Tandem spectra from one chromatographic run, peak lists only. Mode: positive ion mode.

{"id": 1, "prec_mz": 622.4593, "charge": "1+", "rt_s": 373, "mzs": [604.4485,605.4515,606.4556,126.0315,104.1082,95.0852,243.1475,607.4474,155.0085,97.0040,374.6845,622.4573,225.1441,225.2058,350.1471,449.3625], "intensities": [100,52,11,9,2,2,2,1,1,1,1,1,1,1,1,1]}

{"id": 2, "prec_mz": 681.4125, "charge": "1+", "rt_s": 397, "mzs": [681.4119,104.1061,184.0732,185.0755,497.4474,105.1096,110.1033,304.1717,399.3670,527.3125,666.9670,191.1070,444.7636,528.3165,529.3016,663.4500,195.1167,484.6975,374.1730,448.2802,416.3221,621.3923,510.3046,663.3998,589.3417,150.0912,271.1739,110.0628], "intensities": [100,18,7,4,4,3,3,2,2,2,2,2,2,2,2,2,2,1,1,1,1,1,1,1,1,1,1,1]}

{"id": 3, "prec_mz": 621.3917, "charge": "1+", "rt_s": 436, "mzs": [621.3913,529.3270,606.4614,604.4453,530.3315,81.0308,177.0874,294.2411,306.2419,577.4421,135.1164,198.0820,605.4540,199.0340,296.2637,327.1700,313.1935], "intensities": [100,5,3,2,2,1,1,1,1,1,1,1,1,1,1,1,1]}

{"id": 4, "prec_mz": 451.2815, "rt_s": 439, "mzs": [451.2819,343.2231,344.2274,131.0436,408.7834,221.1631,137.0655,210.1862,391.3315,228.1965,57.0705,157.0869], "intensities": [100,13,3,1,1,1,1,1,1,1,1,1]}

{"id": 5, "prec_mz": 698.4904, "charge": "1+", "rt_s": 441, "mzs": [698.4901,388.2038,390.1994,389.2080,91.0547,213.1644,136.1041,94.0631,188.1406,260.1642,95.0869,391.9944,225.1287,122.0595,474.3870,180.0845,121.0619,84.0433,415.2588,619.3456,184.0754,81.0694,167.0700,101.0938,665.5606,363.2763,312.2626,119.0847], "intensities": [100,38,9,8,3,3,3,3,2,2,2,2,2,2,2,2,2,2,2,1,1,1,1,1,1,1,1,1]}

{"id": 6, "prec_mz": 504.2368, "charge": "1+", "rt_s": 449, "mzs": [282.1521,250.1255,283.1553,170.9319,169.1206,208.1700,251.1325,111.1151,145.0877,294.9975,155.0101,181.1402,128.0707,378.0973,247.1006,344.1133,346.0684,486.2603,266.1819,284.1473,487.2561,465.3102,104.1047,367.1947,111.0798,184.0727,345.1064,456.1971], "intensities": [100,31,21,7,5,4,4,3,3,3,3,3,3,3,2,2,2,2,2,2,2,2,2,2,2,2,2,1]}

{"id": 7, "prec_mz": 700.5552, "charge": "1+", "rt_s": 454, "mzs": [700.5538,60.0795,118.0914,157.1693,131.0673,89.0589,181.1191,257.2485,184.0716,427.2869,85.1033,117.0883,73.0638,101.0956,107.0858,57.0707,379.1585,231.1713,235.1494,83.0859,347.2236,660.2363,189.1489,337.1776,541.2800,366.2180,610.2779,684.5336], "intensities": [100,18,17,16,16,16,16,15,15,12,12,11,10,10,9,9,9,9,9,8,8,7,7,7,7,7,7,6]}

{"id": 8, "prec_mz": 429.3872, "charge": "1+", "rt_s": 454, "mzs": [429.3867,83.0853,57.0695,176.9905,81.0702,89.0600,95.0837,125.1324,346.2808,87.0466,105.0662,179.1419,95.0485,133.0837,187.1079,177.1104,202.1665,123.1151,193.1552,133.0635,194.1070,90.9750,71.0497,212.2370,384.2146,368.1478,184.0716,285.1659], "intensities": [100,4,4,4,4,4,4,3,3,3,3,3,3,3,3,3,2,2,2,2,2,2,2,2,2,2,2,2]}

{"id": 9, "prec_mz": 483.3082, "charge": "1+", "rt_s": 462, "mzs": [483.3082,343.2229,344.2281,267.0953,168.0778,452.2845,85.0640], "intensities": [100,6,3,1,1,1,1]}

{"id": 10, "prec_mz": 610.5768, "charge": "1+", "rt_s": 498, "mzs": [610.5793,235.1346,282.2755,121.0996,197.1185,298.1922,99.0443,195.1013,107.0830,83.0853,363.2107,592.5625,358.1367,371.2726,593.5684,89.0582,351.2265,288.2597,96.0876,239.1740,387.2330,383.2158,565.3879,300.2909,464.4045,71.0860,344.2135,283.2856], "intensities": [100,9,9,9,8,7,7,7,7,7,6,6,6,6,5,5,5,5,5,5,5,4,4,4,4,4,4,4]}

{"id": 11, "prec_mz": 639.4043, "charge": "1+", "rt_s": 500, "mzs": [251.1800,69.0337,109.1019,579.3808,580.3857,355.2411,107.0849,135.0805,147.0799,125.0963,139.1120,119.0850,275.1769,147.1160,126.0998,238.1654,330.2323,329.2304,263.1795,248.1566,411.2677,177.1110,384.2742,622.4937,197.1301,187.1473,315.2120,183.1131], "intensities": [100,96,87,85,83,79,77,77,75,63,59,57,56,54,49,49,49,48,46,45,43,40,39,39,38,38,38,36]}

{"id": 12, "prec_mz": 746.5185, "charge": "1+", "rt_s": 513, "mzs": [746.5175,184.0728,607.5145,728.5416,104.1048,608.5137,710.5273,126.0297,111.1153,730.5458,253.1609,200.9233,712.5237,289.1749,235.1649,660.4605,86.0942,291.2724,161.0969,273.0457,275.2321,730.4983,202.0893,351.2051,243.2102,117.0687,716.5143,718.5382], "intensities": [100,8,4,3,3,3,2,2,2,2,2,2,2,1,1,1,1,1,1,1,1,1,1,1,1,1,1,1]}

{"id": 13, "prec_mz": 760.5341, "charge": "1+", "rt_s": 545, "mzs": [760.5329,184.0733,71.0672,701.4953,216.1737,132.1010,353.2035,395.3983,743.5883,744.5642,188.1543,185.0392,349.1116,179.0680,95.0862,423.3353,725.4852,239.1473,368.2215,431.2556,434.2534,745.4977,249.1424,596.4424,348.2838,705.4558,623.4993,619.5062], "intensities": [100,5,1,1,1,1,1,1,1,1,1,1,1,1,1,1,1,1,1,1,1,1,1,1,1,1,1,1]}

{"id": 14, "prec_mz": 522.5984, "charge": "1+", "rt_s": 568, "mzs": [522.5992,57.0703], "intensities": [100,1]}

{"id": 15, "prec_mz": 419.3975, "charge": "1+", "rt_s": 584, "mzs": [71.0857,186.0453,149.0249,150.0272,233.0069,204.0942,419.3970,186.0662,168.1754,341.1187], "intensities": [100,31,28,16,13,12,6,5,5,3]}

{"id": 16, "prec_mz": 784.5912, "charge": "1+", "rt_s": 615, "mzs": [784.5918,502.3316,604.5257,474.2993], "intensities": [100,1,1,1]}

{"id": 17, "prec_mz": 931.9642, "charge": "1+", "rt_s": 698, "mzs": [453.4776,479.4935,480.4961,454.4802,268.2998,186.2205,481.4998,455.4842,214.2523,215.2581,55.0542,187.2229,242.2831,269.3007,71.0852], "intensities": [100,94,41,35,11,9,8,6,2,1,1,1,1,1,1]}

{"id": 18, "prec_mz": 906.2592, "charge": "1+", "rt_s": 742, "mzs": [341.0174,221.0841,355.0695,281.0504,73.0462,429.0887,147.0652,207.0318,430.0893,342.0183,356.0708,266.9995,357.0674,222.0854,282.0518,343.0174,431.0865,283.0476,400.9824,295.1012,415.0344,296.1051,416.0367,208.0317,223.0831,326.9649,417.0333,148.0677], "intensities": [100,95,88,71,55,52,44,37,28,27,24,24,24,18,17,17,15,14,13,13,11,9,8,7,7,7,7,5]}

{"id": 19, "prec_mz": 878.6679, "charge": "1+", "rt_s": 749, "mzs": [878.6690,69.0697,599.4998,237.0785,57.0681,600.5090,95.0846,265.1335,236.1473,151.1102,339.2894,257.1933,264.1696,173.1318,81.0694,109.0989,499.3761,111.1158,151.0769,121.0616,627.4703,863.7307,211.1468,281.2488,387.1966,108.0880,613.4832,640.4154], "intensities": [100,8,7,6,6,6,6,5,5,4,4,4,4,4,4,4,4,4,4,3,3,3,3,3,3,3,3,3]}

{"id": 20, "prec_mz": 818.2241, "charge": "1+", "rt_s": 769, "mzs": [355.0694,281.0507,356.0698,818.2208,221.0827,357.0677,429.0883,282.0509,503.1068,295.1017,430.0890,504.1074,341.0162,505.1043,656.6158,73.0457,222.0880,147.0649,415.0375,431.0830,577.1215,155.1057,657.6172,579.1260,266.9966,416.0381,283.0468,415.0687], "intensities": [100,36,36,28,21,19,14,13,10,10,10,8,7,7,6,6,6,5,5,5,5,5,4,4,4,3,3,3]}

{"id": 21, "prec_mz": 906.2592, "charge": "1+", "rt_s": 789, "mzs": [429.0878,355.0699,906.2570,430.0894,221.0830,431.0873,281.0509,357.0693,356.0688,503.1075,341.0165,651.1437,147.0638,432.0845,222.0833,295.1033,297.0992,578.1227,369.1180,282.0490,296.1023,652.1428,505.1039,504.1066,481.5111,489.0518,357.1046,205.1505], "intensities": [100,82,45,33,31,24,19,17,17,15,12,9,8,7,7,6,5,5,5,4,4,4,3,3,3,3,3,3]}

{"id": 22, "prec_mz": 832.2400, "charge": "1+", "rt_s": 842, "mzs": [355.0691,281.0509,221.0841,832.2369,356.0706,357.0663,429.0890,503.1032,282.0500,504.1033,430.0890,73.0451,670.6368,147.0641,577.1232,283.0501,295.1031,415.0366,341.0141,431.0869,416.0343,505.1043,671.6343,432.0811,222.0883,578.1283,297.0974,123.1174], "intensities": [100,34,29,28,26,17,13,10,9,7,6,6,5,5,5,5,4,3,3,3,3,3,3,2,2,2,2,2]}

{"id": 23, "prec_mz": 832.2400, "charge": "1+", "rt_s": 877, "mzs": [355.0700,281.0513,356.0702,832.2401,221.0851,357.0675,503.1075,184.0728,283.0509,282.0541,773.5143,504.1062,429.0897,577.1235,223.0802,430.0899,86.0977,222.0838,505.1031,358.0686,147.0632,318.1111,748.6837,175.0956,207.0334,774.5149,416.0381,371.1010], "intensities": [100,34,31,31,27,22,16,11,9,9,8,8,8,7,7,6,5,4,4,4,4,3,3,3,3,3,3,3]}

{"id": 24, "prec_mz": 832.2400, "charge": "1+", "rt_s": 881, "mzs": [355.0699,281.0506,356.0706,832.2360,357.0676,221.0856,429.0891,503.1070,283.0481,773.5223,282.0502,147.0652,341.0191,431.0882,577.1230,223.0802,504.1061,184.0734,222.0854,73.0466,766.5527,416.0337,295.1049,612.8988,649.5141,415.0352,787.0507,86.0961], "intensities": [100,31,30,27,19,18,14,12,9,8,8,7,7,7,6,6,5,5,5,4,4,4,4,4,4,4,3,3]}

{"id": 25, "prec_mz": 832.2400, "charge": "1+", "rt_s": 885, "mzs": [355.0694,356.0702,221.0841,832.2435,281.0520,357.0643,503.1047,184.0709,429.0877,295.1021,86.0963,577.1241,283.0492,185.0743,702.1334,369.1204,816.5787,147.0661,439.3054,579.1262,502.3601,430.0963,791.2981,505.1046,431.0851,327.9641,790.4266,222.0856], "intensities": [100,43,39,31,26,18,16,15,15,11,10,10,9,8,8,8,8,7,7,6,5,5,5,5,5,5,5,4]}

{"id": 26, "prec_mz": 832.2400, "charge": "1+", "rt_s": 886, "mzs": [355.0695,356.0693,221.0841,832.2413,281.0496,429.0847,773.5093,184.0732,503.1062,357.0682,73.0472,341.0150,504.1146,505.1001,577.1267,283.0483,774.4966,578.1253,147.0636,317.1105,207.0293,794.5406,430.0892,580.1287,506.0998,295.1038,415.0390,765.5455], "intensities": [100,36,25,25,24,21,18,15,13,11,9,8,6,6,6,5,5,4,4,4,4,4,4,4,4,4,4,4]}

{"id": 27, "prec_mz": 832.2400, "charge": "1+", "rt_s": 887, "mzs": [73.0467,281.0510,221.0856,207.0322,184.0731,266.9980,147.0658,341.0172,71.0730,283.0476,267.9981,355.0713,324.9926,185.0761,87.0987,224.9556,156.1358,265.0202,282.0546,356.0684,69.0693,74.0492,402.9815,429.1250,146.9789,400.9831,230.0048,57.0689], "intensities": [100,44,39,37,28,27,26,19,14,12,12,11,9,9,8,8,7,7,7,6,6,6,5,5,5,5,5,5]}

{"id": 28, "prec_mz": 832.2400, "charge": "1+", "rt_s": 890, "mzs": [355.0695,832.2404,429.0903,356.0706,430.0876,357.0692,184.0750,282.0498,221.0817,281.0505,578.1215,370.1109,706.3737,504.1046,559.4615,649.5387,415.0323,112.0869,223.0822,341.0210,369.1167,295.1049,774.5161,675.4562,577.1259,649.4935,147.0635,815.3754], "intensities": [100,36,33,28,21,18,14,14,13,11,8,8,8,8,8,8,7,7,7,6,6,6,5,5,5,5,5,5]}

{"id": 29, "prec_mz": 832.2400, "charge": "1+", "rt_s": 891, "mzs": [355.0697,356.0717,832.2419,429.0909,221.0857,357.0678,374.2476,175.1289,431.0878,508.4486,282.0526,281.0515,505.1058,503.1106,113.1311,789.4976,550.2458,341.0166,184.0738,335.2585,577.1234,760.3741,566.0682,369.1226,791.9519,504.1015,430.0827,574.4868], "intensities": [100,75,70,36,27,26,23,22,20,17,16,16,16,16,15,14,13,13,13,12,12,10,10,9,9,9,9,8]}

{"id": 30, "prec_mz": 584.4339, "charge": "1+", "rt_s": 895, "mzs": [345.2265,344.2268,177.1097,110.0701,252.2363,229.1195,73.0642,327.1965,254.2470,487.7301,262.2500,532.8280,480.0421,288.2613,545.1807,258.2378,255.0903,104.1045,97.0997,345.8723,551.7289,111.1150,241.1169,332.2298,505.2711,541.4112,495.6847,465.7521], "intensities": [100,95,93,93,88,82,72,59,55,55,53,49,39,32,32,30,27,27,26,26,21,21,21,19,18,14,9,8]}

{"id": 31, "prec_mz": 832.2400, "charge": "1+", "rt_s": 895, "mzs": [355.0687,832.2382,357.0656,356.0695,281.0501,146.9807,789.9784,221.0803,503.1014,184.0733,147.0641,247.0029,752.1436,429.0820,185.0746,773.4993,537.1869,781.1543,649.4978,699.2314,431.3611,297.1085,740.5443,697.6281,576.2195,208.0302,617.4760,186.9658], "intensities": [100,43,41,37,37,28,22,21,20,19,18,17,17,16,15,13,11,10,9,9,9,8,8,8,7,7,7,7]}

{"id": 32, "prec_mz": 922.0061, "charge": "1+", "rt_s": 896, "mzs": [922.0070,789.9908,677.9790,168.1392,488.8388,565.9604,159.0772,453.9496,298.8296,678.9841,545.9500,679.9571,229.9190,365.9154,509.6078,417.3922,606.9587,86.0952,391.2166,197.0791,431.9482,434.9456,433.9424,270.9197,133.0997,488.0541,410.9835,566.9658], "intensities": [100,50,31,18,15,14,13,11,11,10,10,9,9,9,8,8,8,8,8,7,7,7,7,7,7,6,5,5]}

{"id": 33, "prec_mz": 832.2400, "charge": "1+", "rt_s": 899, "mzs": [221.0850,281.0508,355.0702,282.0486,356.0679,184.0731,420.9074,357.0806,429.0895,541.8345,503.1054,691.5745,787.5492,222.0865,358.0764,832.2424,222.1199,692.5816,820.4453,104.1046,505.1053,815.4900,415.0391,673.5893,815.2094,148.0701,417.0244,506.1054], "intensities": [100,81,62,55,44,35,34,34,29,27,26,21,20,20,19,19,18,17,16,15,15,13,13,12,12,12,11,9]}

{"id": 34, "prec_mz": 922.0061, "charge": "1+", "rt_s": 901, "mzs": [922.0082,701.6904,86.0967,314.7975,487.1121,756.4892,678.9509,772.3012,644.0933,328.9197,325.1435,677.9807,449.3997,450.2958,296.8746,622.1812,51.0035,810.2847,624.4219,847.8953,814.3751,184.0681,614.1545,777.5439,373.3477,717.6536,565.9493,729.4454], "intensities": [100,7,5,5,5,4,4,4,4,4,4,4,4,3,3,3,3,3,3,3,2,2,2,2,2,2,2,1]}

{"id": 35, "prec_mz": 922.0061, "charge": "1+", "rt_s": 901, "mzs": [922.0062,789.9880,677.9742,565.9581,144.9497,72.0887,333.1147,678.9700,183.0273,159.1169,454.9339,166.0312,184.0733,628.9788,411.9387,624.5638,545.9475,229.9184,246.0421,69.0712,308.1038,341.9353,566.9659,318.9258,125.0071,174.1264,519.8868,688.6246], "intensities": [100,58,49,44,17,15,13,13,13,13,12,11,11,11,10,10,10,10,9,8,8,8,8,7,7,7,7,7]}

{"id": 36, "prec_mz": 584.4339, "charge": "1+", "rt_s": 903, "mzs": [81.0687,421.5135,400.0273,258.2422,80.9469,584.4319,466.1930,124.0017,264.2564,548.6680,103.0754,406.7833,250.2525,523.7141,521.6494,538.2787,344.2258,256.0004,530.8001,454.4466,567.2044,527.8005,502.4617,493.8829,184.1671,89.0585,566.4281,379.7863], "intensities": [100,95,81,65,51,51,43,42,40,40,39,35,33,29,29,27,26,23,23,23,20,20,20,20,18,17,15,13]}

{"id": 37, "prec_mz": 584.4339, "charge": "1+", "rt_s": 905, "mzs": [344.2198,264.2588,503.4599,125.1304,538.6834,119.0875,246.2276,474.2874,541.6786,245.2250,89.0617,546.9262,503.2469,584.4257,542.6395,391.2355,538.9775,187.0416,451.8469,486.0141,472.7755,446.4427,501.3712,422.7485,523.6414,205.1274], "intensities": [100,63,55,55,42,40,40,32,29,29,28,24,24,21,19,18,17,16,16,14,11,10,10,9,5,3]}

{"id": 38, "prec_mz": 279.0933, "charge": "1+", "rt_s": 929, "mzs": [201.0458,279.0905,178.9080,204.8352,233.8616,232.8324,217.8611,202.0499,191.8815,171.8607,162.8297,55.0553,171.8329,193.8896,233.8268,135.0793,200.9308,236.8521,170.1051], "intensities": [100,71,40,36,35,27,27,25,22,20,18,17,14,12,11,10,7,7,5]}

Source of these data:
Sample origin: Tunicata
Mass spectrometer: 6545 Q-TOF LC/MS
Preparation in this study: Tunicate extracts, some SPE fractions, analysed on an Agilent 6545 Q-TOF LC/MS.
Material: tunicate
Method: Agilent 6545 Q-TOF LC/MS
Project: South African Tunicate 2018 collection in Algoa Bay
